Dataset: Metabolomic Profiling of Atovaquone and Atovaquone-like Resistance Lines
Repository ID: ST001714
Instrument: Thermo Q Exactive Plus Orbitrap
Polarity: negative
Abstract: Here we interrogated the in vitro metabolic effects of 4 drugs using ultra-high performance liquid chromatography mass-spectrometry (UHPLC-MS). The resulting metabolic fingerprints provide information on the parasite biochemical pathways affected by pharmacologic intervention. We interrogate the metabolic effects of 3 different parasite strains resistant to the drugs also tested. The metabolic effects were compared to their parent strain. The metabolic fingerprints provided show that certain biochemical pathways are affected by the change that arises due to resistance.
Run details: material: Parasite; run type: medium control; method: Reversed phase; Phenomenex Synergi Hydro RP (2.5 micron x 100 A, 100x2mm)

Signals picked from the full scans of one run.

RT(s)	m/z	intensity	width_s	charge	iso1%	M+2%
1001	360.295	1.4e5	11	-	-	-
1001	279.148	1.1e5	13	-	-	-
1002	258.135	3.9e5	8	1	11	-
1003	299.271	2.4e5	10	-	-	-
1004	316.213	4.0e5	10	1	19	-
1004	387.287	1.5e5	10	1	28	-
1004	342.228	1.0e5	12	1	18	-
1004	429.370	4.9e5	13	1	28	4
1004	499.412	4.0e5	9	1	29	4
1004	388.271	2.6e5	10	1	20	-
1004	443.349	9.6e4	14	1	22	-
1004	335.247	9.1e4	12	1	21	33
1004	305.023	8.3e4	41	1	10	-
1005	252.197	1.3e5	9	1	18	-
1005	457.328	1.0e5	7	1	26	-
1006	357.062	8.3e4	7	1	15	-
1008	352.247	2.5e5	15	-	-	-
1008	264.197	4.8e5	9	1	17	-
1008	332.261	3.4e5	15	1	17	6
1008	376.268	9.4e4	13	-	-	-
1010	277.017	5.1e5	7	1	15	4
1014	258.171	1.5e5	11	1	14	-
1014	263.153	8.6e4	8	1	14	35
1016	353.280	4.2e5	5	-	-	-
1017	425.302	1.0e5	7	1	25	-
1017	441.297	2.2e5	9	1	26	6
1017	552.438	1.1e5	14	-	-	-
1018	686.210	1.5e5	10	1	40	12
1019	401.338	5.9e5	13	-	-	-
1019	767.395	1.5e5	9	1	51	13
1019	371.255	1.4e5	9	1	19	-
1020	375.030	4.1e5	10	-	-	-
1020	588.167	2.1e5	8	1	35	8
1020	425.266	2.1e5	7	1	27	-
1020	518.177	5.6e5	7	1	32	34
1020	294.132	4.5e5	11	1	14	-
1020	318.154	3.5e5	10	-	-	-
1020	780.194	3.2e5	6	1	49	10
1020	317.157	1.7e5	10	-	-	-
1020	451.026	1.4e5	9	-	-	-
1020	707.105	1.3e5	5	1	46	-
1021	435.052	6.2e5	10	1	23	6
1021	574.240	1.8e5	8	-	-	-
1021	402.342	1.4e5	13	1	15	-
1021	511.038	9.1e4	10	-	-	-
1022	590.235	3.5e5	11	1	35	35
1022	339.302	2.0e5	20	1	23	-
1022	411.007	1.4e5	13	-	-	-
1022	289.213	1.2e5	18	1	19	-
1022	260.150	1.5e5	22	1	13	-
1024	599.199	1.0e5	5	1	38	42
1024	563.222	3.2e5	7	1	31	6
1024	457.034	8.6e4	13	-	-	-
1025	359.255	3.9e5	18	1	19	-
1025	422.302	2.0e5	9	1	21	-
1025	252.160	1.6e5	10	1	14	-
1025	301.213	1.1e5	13	1	18	-
1026	255.171	1.3e5	12	-	-	-
1026	275.186	9.3e4	14	1	17	-
1027	277.169	8.7e4	9	1	12	30
1029	296.186	4.4e5	8	1	16	-
1029	369.276	1.0e5	16	1	20	-
1029	261.134	9.1e4	9	1	12	-
1030	343.260	1.6e5	10	1	20	-
1032	302.197	1.7e5	13	1	17	-
1033	314.197	1.3e5	15	1	21	-
1033	379.297	9.7e4	9	1	26	-
1033	282.171	3.3e5	12	1	16	-
1033	250.158	2.1e5	12	1	14	33
1033	356.208	1.5e5	10	1	20	-
1033	266.213	1.3e5	10	1	17	-
1033	260.187	1.2e5	23	-	-	-
1033	338.270	9.9e4	9	1	26	-
1033	302.234	9.1e4	13	1	20	-
1033	332.164	8.6e4	14	1	19	32
1033	278.153	8.2e4	11	1	13	30
1033	411.323	8.1e4	9	1	25	-
1034	332.262	3.0e5	8	1	18	6
1034	352.247	1.8e5	8	1	19	-
1034	370.076	8.4e4	7	1	18	-
1037	428.313	2.9e5	10	1	23	5
1038	284.187	3.8e5	8	1	18	-
1038	385.307	2.2e5	27	1	24	-
1038	429.370	9.7e4	11	-	-	-
1038	433.357	8.4e4	6	1	23	27
1039	282.244	2.3e5	7	1	18	-
1039	457.401	8.0e4	9	1	29	-
1040	278.116	4.8e5	8	1	13	31
1040	377.294	2.5e5	8	1	23	32
1040	299.198	1.2e5	8	1	17	-
1040	302.161	8.9e4	7	1	15	-
1041	405.283	1.2e5	4	1	14	36
1042	406.279	2.2e5	5	1	19	-
1042	382.258	9.3e4	5	1	24	-
1042	543.401	8.6e4	5	1	28	-
1044	390.151	1.8e5	15	1	19	-
1044	527.406	6.2e5	7	1	30	6
1044	441.334	6.0e5	7	1	26	4
1044	566.454	3.5e5	9	1	36	-
1044	330.177	1.0e5	15	-	-	-
1044	452.314	8.4e4	6	-	-	-
1045	322.133	4.0e5	9	1	12	-
1045	471.344	2.9e5	8	1	31	-
1045	294.132	2.3e5	13	1	13	-
1045	525.354	2.2e5	13	1	31	-
1045	439.282	2.2e5	9	1	22	-
1045	568.470	2.1e5	7	1	36	-
1045	384.134	1.7e5	9	1	19	-
1045	494.323	1.3e5	6	1	28	-
1045	467.312	1.0e5	8	1	21	-
1045	523.339	1.0e5	10	1	32	-
1045	483.307	1.0e5	8	1	25	-
1045	480.308	8.3e4	9	-	-	-
1045	399.250	8.0e4	12	1	26	-
1045	288.162	5.8e5	9	1	14	55
1045	386.255	4.9e5	11	1	21	-
1045	324.122	3.7e5	8	1	14	-
1045	549.388	3.0e5	6	1	35	8
1045	457.328	2.7e5	9	1	26	-
1045	522.355	1.5e5	8	1	31	-
1045	557.282	1.2e5	10	1	27	-
1045	450.298	1.2e5	6	1	25	-
1045	285.107	1.1e5	8	-	-	-
1045	551.265	1.1e5	7	-	-	-
1046	718.396	6.1e5	5	1	37	10
1046	439.318	4.0e5	8	1	24	-
1046	437.303	1.8e5	8	1	28	-
1046	413.263	1.8e5	7	-	-	-
1046	287.166	1.5e5	8	1	12	55
1046	311.123	1.3e5	8	1	14	-
1046	326.070	9.7e4	8	-	-	-
1046	423.287	6.0e5	8	-	-	-
1046	434.303	1.6e5	8	1	29	-
1047	471.307	3.1e5	9	-	-	-
1047	286.100	2.8e5	8	-	-	-
1047	346.104	1.6e5	9	-	-	-
1047	533.237	1.3e5	8	1	31	-
1047	408.237	1.1e5	12	-	-	-
1047	292.154	1.0e5	6	-	-	-
1047	294.982	9.2e4	6	-	-	-
1047	967.530	8.0e4	5	1	47	-
1048	470.323	1.1e5	9	1	30	-
1048	524.370	9.2e4	9	1	27	-
1048	272.155	8.9e4	35	-	-	-
1048	424.290	1.4e5	7	1	14	-
1048	580.433	1.3e5	7	1	28	-
1048	332.176	8.0e4	15	-	-	-
1049	336.180	1.1e5	12	-	-	-
1049	526.386	1.0e5	15	1	31	-
1050	442.206	2.7e5	6	1	27	-
1050	499.303	5.4e5	6	1	22	-
1050	441.298	2.4e5	8	1	20	-
1050	465.297	1.7e5	8	1	22	-
1050	497.323	1.5e5	10	1	23	-
1050	275.075	1.5e5	7	1	12	-
1050	456.344	1.3e5	8	-	-	-
1052	468.344	3.6e5	8	1	26	-
1052	481.328	1.8e5	6	1	22	-
1052	316.169	1.5e5	13	1	19	32
1052	284.223	1.4e5	13	1	17	-
1053	308.128	2.2e5	8	1	14	28
1053	443.313	8.4e4	10	1	26	-
1053	301.213	3.1e5	16	1	17	-
1053	298.166	1.3e5	17	-	-	-
1054	277.169	1.9e5	15	1	13	34
1054	314.197	1.7e5	23	1	18	-
1054	290.153	8.2e4	9	-	-	-
1055	270.135	6.3e5	6	1	13	-
1055	272.151	2.2e5	10	1	15	-
1055	398.032	2.0e5	6	1	11	-
1056	359.255	3.1e5	20	1	20	-
1056	481.292	1.6e5	7	1	31	-
1056	290.117	9.1e4	7	-	-	-
1057	328.213	1.6e5	9	1	17	-
1057	442.318	1.0e5	7	1	25	-
1058	282.244	1.2e5	11	1	19	-
1059	292.177	1.2e5	10	-	-	-
1059	321.153	8.4e4	6	-	-	-
1059	368.153	8.2e4	21	-	-	-
1060	284.187	1.9e5	7	1	18	-
1060	434.303	1.1e5	8	-	-	-
1060	319.216	2.6e5	11	1	18	33
1060	510.391	1.2e5	12	1	32	-
1061	583.469	2.5e5	6	1	33	-
1061	329.245	1.2e5	14	1	18	-
1062	405.283	3.7e5	7	1	12	37
1062	382.258	2.1e5	8	1	19	-
1062	292.192	1.8e5	8	1	23	-
1062	336.231	1.4e5	6	1	21	34
1062	542.453	1.2e5	8	1	30	-
1062	362.272	1.2e5	7	1	18	50
1062	460.365	1.1e5	8	1	31	-
1062	601.516	9.7e4	5	1	35	-
1063	584.501	1.4e5	7	1	37	-
1063	254.176	9.3e4	11	-	-	-
1063	541.349	9.3e4	8	1	24	-
1063	459.380	8.6e4	8	1	26	-
1063	527.406	2.8e5	8	1	29	-
1063	543.401	1.4e5	6	1	30	-
1064	289.213	5.7e5	9	1	16	-
